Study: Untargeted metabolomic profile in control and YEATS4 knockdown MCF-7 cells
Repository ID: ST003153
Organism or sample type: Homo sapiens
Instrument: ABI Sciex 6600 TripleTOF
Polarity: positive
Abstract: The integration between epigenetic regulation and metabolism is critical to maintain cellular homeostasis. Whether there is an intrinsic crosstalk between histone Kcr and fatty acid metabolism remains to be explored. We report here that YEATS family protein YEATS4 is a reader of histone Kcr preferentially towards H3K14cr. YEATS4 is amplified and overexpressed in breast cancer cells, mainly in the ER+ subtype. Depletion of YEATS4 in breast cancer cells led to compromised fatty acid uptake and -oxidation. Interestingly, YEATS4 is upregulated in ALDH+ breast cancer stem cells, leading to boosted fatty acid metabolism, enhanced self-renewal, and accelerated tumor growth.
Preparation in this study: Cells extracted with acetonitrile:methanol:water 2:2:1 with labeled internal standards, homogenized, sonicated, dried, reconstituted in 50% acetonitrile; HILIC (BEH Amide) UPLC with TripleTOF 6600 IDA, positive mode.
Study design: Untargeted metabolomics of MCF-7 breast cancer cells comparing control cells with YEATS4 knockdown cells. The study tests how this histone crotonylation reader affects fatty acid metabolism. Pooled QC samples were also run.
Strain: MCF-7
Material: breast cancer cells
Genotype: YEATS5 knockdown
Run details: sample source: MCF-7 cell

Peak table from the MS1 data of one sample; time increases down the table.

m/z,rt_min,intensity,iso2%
609.274,7.15,1.9e3,-
160.048,7.15,1.5e3,-
88.023,7.15,1.5e3,-
661.145,7.15,1.4e3,-
272.182,7.17,6.9e3,-
246.190,7.17,5.0e3,-
443.309,7.17,3.4e3,-
522.224,7.17,3.1e3,-
727.355,7.17,2.9e3,-
349.197,7.17,2.5e3,-
373.223,7.17,1.8e3,-
280.654,7.18,5.2e3,-
822.395,7.18,4.0e3,-
661.353,7.18,3.9e3,-
554.268,7.18,3.4e3,-
319.173,7.18,2.9e3,-
576.252,7.18,2.8e3,-
448.234,7.18,2.7e3,-
290.157,7.18,2.3e3,-
800.412,7.18,2.0e3,-
995.674,7.18,1.5e3,-
124.090,7.19,1.1e4,-
1131.207,7.19,8.5e3,-
1131.348,7.19,8.2e3,-
1134.348,7.19,7.1e3,-
331.180,7.19,6.8e3,-
310.101,7.19,4.2e3,-
989.931,7.19,4.2e3,-
992.308,7.19,3.7e3,-
992.183,7.19,3.7e3,-
990.179,7.19,3.4e3,-
1137.629,7.19,2.9e3,-
1130.921,7.19,2.9e3,-
991.935,7.19,2.7e3,-
1137.774,7.19,2.7e3,-
1137.486,7.19,2.7e3,-
1137.346,7.19,2.5e3,-
473.168,7.19,2.1e3,-
1137.203,7.19,2.0e3,-
1137.060,7.19,1.9e3,-
1151.098,7.19,1.9e3,-
1136.920,7.19,1.9e3,-
1136.774,7.19,1.8e3,-
407.244,7.19,1.6e3,-
882.384,7.19,1.6e3,-
991.805,7.19,1.4e3,-
638.854,7.19,1.3e3,-
283.029,7.21,1.4e4,-
98.987,7.21,8.2e3,-
1131.493,7.21,7.6e3,-
248.044,7.21,7.3e3,-
1134.491,7.21,6.8e3,16
1131.062,7.21,6.7e3,-
1134.065,7.21,6.4e3,-
1134.211,7.21,6.2e3,-
1133.639,7.21,6.1e3,-
1133.781,7.21,5.9e3,-
1133.922,7.21,5.3e3,-
1133.496,7.21,5.2e3,-
1131.633,7.21,5.1e3,-
517.141,7.21,4.7e3,-
990.059,7.21,4.1e3,-
1131.780,7.21,3.8e3,-
992.060,7.21,3.6e3,-
225.024,7.21,3.4e3,-
180.092,7.21,2.9e3,-
989.803,7.21,2.6e3,-
882.053,7.21,2.4e3,-
1133.356,7.21,2.3e3,-
1137.918,7.21,2.3e3,-
543.069,7.21,2.3e3,-
185.049,7.21,2.3e3,-
990.431,7.21,2.1e3,-
298.996,7.21,2.0e3,-
1136.632,7.21,1.9e3,-
880.163,7.21,1.8e3,-
305.012,7.21,1.8e3,-
990.557,7.21,1.7e3,-
1035.952,7.21,1.7e3,-
145.054,7.21,1.7e3,-
1035.824,7.21,1.5e3,-
995.429,7.21,1.4e3,-
994.804,7.21,1.4e3,-
995.052,7.21,1.4e3,-
1134.204,7.22,6.5e3,-
360.155,7.22,5.6e3,-
1007.499,7.22,2.9e3,-
116.014,7.22,2.9e3,-
596.324,7.22,2.6e3,-
920.955,7.22,2.6e3,-
920.844,7.22,2.2e3,-
279.005,7.22,1.9e3,-
417.178,7.22,1.7e3,-
465.249,7.22,1.7e3,-
1035.699,7.22,1.5e3,-
112.053,7.23,1.1e4,-
374.171,7.23,1.0e4,-
148.065,7.23,8.4e3,-
263.098,7.23,7.9e3,-
328.089,7.23,5.6e3,-
567.337,7.23,4.0e3,-
679.155,7.23,3.2e3,-
584.112,7.23,2.1e3,-
493.129,7.23,2.0e3,-
920.735,7.23,1.8e3,-
921.179,7.23,1.6e3,-
163.065,7.23,1.5e3,-
1038.326,7.23,1.4e3,-
1038.450,7.23,1.4e3,-
922.852,7.23,1.3e3,-
424.234,7.25,7.5e3,-
276.166,7.25,7.1e3,-
346.055,7.25,5.4e3,-
669.827,7.25,4.8e3,-
904.394,7.25,2.6e3,-
451.257,7.25,1.7e3,-
384.041,7.25,1.7e3,-
926.374,7.25,1.4e3,-
847.464,7.26,8.5e3,11
249.080,7.26,3.4e3,-
72.083,7.27,7.0e3,-
600.312,7.27,1.9e3,-
474.761,7.29,1.0e4,-
948.518,7.29,5.7e3,15
677.917,7.29,5.6e3,-
391.209,7.29,3.6e3,-
362.078,7.29,2.2e3,-
594.295,7.29,2.0e3,-
318.189,7.29,1.9e3,-
211.045,7.29,1.6e3,-
485.753,7.29,1.4e3,-
1057.917,7.30,8.8e3,-
360.155,7.30,5.6e3,-
1065.246,7.30,5.5e3,-
737.426,7.30,4.4e3,-
1063.596,7.30,3.4e3,-
1072.571,7.30,1.6e3,-
386.062,7.32,6.2e3,-
547.270,7.32,5.5e3,-
605.156,7.32,2.2e3,-
553.160,7.32,2.0e3,-
442.059,7.32,1.7e3,-
390.213,7.32,1.6e3,-
225.079,7.32,1.4e3,-
727.153,7.32,1.3e3,-
583.173,7.33,8.7e3,14
735.939,7.33,2.8e3,-
404.229,7.33,1.5e3,-
402.034,7.33,1.4e3,-
418.221,7.34,3.2e3,-
576.322,7.34,2.1e3,-
546.285,7.34,1.9e3,-
686.385,7.34,1.5e3,-
372.238,7.37,2.7e3,-
250.102,7.39,3.9e3,-
294.171,7.39,2.6e3,-
298.107,7.39,2.3e3,-
484.270,7.39,1.6e3,-
747.282,7.40,3.4e3,-
1043.622,7.40,1.8e3,-
419.205,7.40,1.7e3,-
236.159,7.41,1.0e4,-
619.331,7.41,5.4e3,-
471.311,7.41,4.1e3,-
755.773,7.41,3.2e3,-
1133.160,7.41,2.8e3,-
497.135,7.41,2.8e3,-
756.443,7.41,2.5e3,-
613.185,7.41,2.2e3,-
976.452,7.41,1.8e3,-
116.074,7.41,1.6e3,-
749.313,7.43,3.2e3,-
362.100,7.43,2.8e3,-
771.298,7.43,2.8e3,-
433.221,7.43,2.4e3,-
1004.530,7.43,1.5e3,-
606.111,7.44,5.5e3,-
762.310,7.44,5.1e3,-
250.997,7.44,4.6e3,-
444.049,7.44,4.4e3,-
857.464,7.44,2.5e3,-
784.291,7.44,1.8e3,-
856.964,7.44,1.4e3,-
733.879,7.46,3.0e3,-
857.212,7.46,2.3e3,-
413.057,7.46,1.3e3,-
306.087,7.47,3.6e3,-
594.142,7.48,1.4e4,11
634.137,7.48,9.5e3,13
235.643,7.48,5.4e3,-
389.119,7.48,3.3e3,-
470.163,7.48,2.9e3,-
470.278,7.48,2.0e3,-
169.139,7.48,1.9e3,-
572.131,7.48,1.6e3,-
920.389,7.48,1.4e3,-
332.087,7.48,1.4e3,-
170.097,7.50,7.0e3,-
492.260,7.50,2.8e3,-
225.024,7.50,2.5e3,-
500.249,7.50,2.1e3,-
1082.394,7.50,2.0e3,-
1082.195,7.50,1.9e3,-
310.215,7.50,1.7e3,-
1082.601,7.50,1.6e3,-
142.031,7.51,4.1e3,-
595.345,7.51,1.5e3,-
364.719,7.51,1.4e3,-
251.134,7.51,1.3e3,-
261.047,7.52,7.6e3,-
243.036,7.52,2.6e3,-
127.042,7.52,2.5e3,-
364.715,7.52,1.6e3,-
537.186,7.52,1.3e3,-
340.041,7.53,5.5e3,-
467.753,7.53,1.5e3,-
423.053,7.54,6.7e3,-
371.330,7.54,2.2e3,-
1090.534,7.54,1.6e3,-
722.091,7.55,1.1e4,-
809.044,7.55,9.9e3,-
1178.157,7.55,8.5e3,-
619.017,7.55,7.2e3,11
826.077,7.55,4.3e3,20
292.992,7.55,3.6e3,-
1184.115,7.55,2.5e3,-
1180.157,7.55,2.2e3,-
1030.103,7.55,1.6e3,-
244.051,7.55,1.6e3,-
714.105,7.55,1.3e3,-
427.008,7.56,2.8e3,-
518.280,7.56,2.4e3,-
601.357,7.56,2.4e3,-
625.030,7.56,2.2e3,-
803.144,7.56,2.2e3,-
1008.117,7.56,2.1e3,-
985.087,7.56,1.9e3,-
744.073,7.56,1.6e3,-
286.098,7.57,7.1e3,-
364.081,7.57,6.6e3,-
786.123,7.57,6.4e3,-
1151.586,7.57,2.9e3,-
717.004,7.57,2.2e3,-
947.216,7.57,2.1e3,-
158.957,7.57,2.1e3,-
555.133,7.57,1.8e3,-
542.101,7.57,1.3e3,-
83.012,7.58,3.2e3,-
802.092,7.58,2.7e3,-
180.094,7.58,2.4e3,-
136.935,7.58,2.3e3,-
666.157,7.58,2.1e3,-
359.098,7.58,1.4e3,-
1152.255,7.58,1.4e3,-
264.058,7.59,9.3e3,-
587.244,7.59,6.7e3,-
338.088,7.59,5.9e3,-
770.318,7.59,2.1e3,-
184.925,7.59,1.9e3,-
305.084,7.60,4.1e3,-
70.066,7.60,2.2e3,-
591.126,7.60,2.0e3,-
463.119,7.60,2.0e3,-
547.152,7.60,1.9e3,-
179.057,7.60,1.7e3,-
324.095,7.61,4.5e3,-
710.219,7.61,3.3e3,-
240.059,7.61,3.3e3,-
87.102,7.61,2.9e3,-
543.122,7.61,2.7e3,-
962.441,7.61,2.1e3,-
276.084,7.63,8.2e3,-
536.185,7.63,3.4e3,-
364.715,7.63,2.6e3,-
284.046,7.63,2.5e3,-
452.304,7.63,1.6e3,-
353.138,7.64,4.2e3,-
395.091,7.64,3.1e3,-
228.088,7.64,2.0e3,-
795.226,7.64,1.9e3,-
310.212,7.64,1.7e3,-
572.209,7.64,1.6e3,-
183.522,7.65,1.3e4,-
389.136,7.65,1.1e4,-
451.162,7.65,4.0e3,-
279.166,7.65,3.1e3,-
1032.514,7.65,2.9e3,-
266.074,7.65,2.4e3,-
550.227,7.66,9.2e3,-
429.056,7.66,5.8e3,-
222.036,7.66,5.0e3,-
102.095,7.66,1.8e3,-
588.099,7.66,1.7e3,-
333.076,7.66,1.6e3,-
166.068,7.67,1.4e4,-
282.052,7.67,8.2e3,-
645.355,7.67,6.9e3,-
586.155,7.67,4.6e3,-
320.010,7.67,4.6e3,-
366.037,7.67,4.1e3,-
339.121,7.67,3.4e3,-
532.161,7.67,3.0e3,-
100.938,7.67,2.9e3,-
606.139,7.67,2.4e3,-
327.021,7.67,2.0e3,-
912.993,7.67,1.6e3,-
237.203,7.67,1.6e3,-
146.986,7.68,5.5e3,-
450.035,7.68,3.7e3,-
518.153,7.68,1.8e3,-
503.083,7.68,1.7e3,-
847.220,7.68,1.6e3,-
104.109,7.69,1.2e4,-
811.843,7.69,3.3e3,-
1048.064,7.69,1.7e3,-
250.104,7.69,1.7e3,-
203.055,7.69,1.7e3,-
244.050,7.69,1.6e3,-
611.124,7.70,6.3e3,-
676.536,7.70,5.5e3,-
811.639,7.70,4.1e3,-
325.053,7.70,3.5e3,-
462.076,7.70,2.9e3,-
71.075,7.70,2.4e3,-
447.108,7.70,1.8e3,-
118.924,7.70,1.6e3,-
1064.004,7.70,1.6e3,-
848.219,7.70,1.4e3,-
439.227,7.71,5.5e3,-
629.175,7.71,5.1e3,-
876.444,7.71,4.4e3,-
349.085,7.71,2.7e3,-
641.181,7.71,2.0e3,-
812.042,7.71,1.9e3,-
466.103,7.71,1.6e3,-
531.159,7.72,1.3e4,-
1074.549,7.72,7.0e3,-
634.126,7.72,1.5e3,-
504.294,7.72,1.3e3,-
80.976,7.73,4.8e3,-
708.285,7.73,2.9e3,-
555.176,7.73,2.4e3,-
449.103,7.73,1.8e3,-
196.959,7.73,1.7e3,-
291.140,7.73,1.6e3,-
730.272,7.73,1.5e3,-
335.078,7.74,3.0e3,-
406.029,7.74,1.5e3,-
645.160,7.75,3.6e3,-
187.087,7.75,3.2e3,-
284.042,7.75,3.0e3,-
390.141,7.75,2.9e3,-
551.235,7.75,2.2e3,-
633.114,7.75,2.2e3,-
601.063,7.75,1.9e3,-
840.950,7.75,1.8e3,-
509.098,7.75,1.5e3,-
602.360,7.75,1.5e3,-
1184.671,7.75,1.3e3,-
466.007,7.75,1.3e3,-
531.157,7.76,1.0e4,-
327.608,7.76,9.6e3,-
680.363,7.76,2.4e3,-
716.396,7.76,2.2e3,-
610.208,7.76,1.8e3,-
715.883,7.76,1.7e3,-
504.304,7.76,1.7e3,-
603.117,7.76,1.7e3,-
973.265,7.76,1.4e3,-
654.215,7.77,6.5e3,-
279.169,7.77,3.4e3,-
342.031,7.77,2.7e3,-
237.206,7.77,1.8e3,-
1015.726,7.77,1.8e3,-
1058.616,7.77,1.7e3,-
973.255,7.77,1.5e3,-
878.188,7.78,5.3e3,-
422.051,7.78,4.6e3,-
136.934,7.78,2.8e3,-
848.751,7.78,2.7e3,-
583.178,7.78,1.7e3,-
509.106,7.78,1.6e3,-
585.085,7.78,1.5e3,-
1054.430,7.79,1.1e4,-
878.355,7.79,1.1e4,-
879.031,7.79,3.3e3,-
689.238,7.79,3.1e3,-
915.214,7.79,2.9e3,-
582.186,7.79,2.4e3,-
330.086,7.79,2.3e3,-
1058.231,7.79,2.1e3,-
878.020,7.79,2.0e3,-
325.057,7.79,1.6e3,-
372.560,7.80,5.2e3,-
1053.432,7.80,4.9e3,-
1058.419,7.80,4.4e3,-
708.290,7.80,2.2e3,-
251.000,7.80,2.1e3,-
766.095,7.80,2.1e3,-
927.191,7.80,1.7e3,-
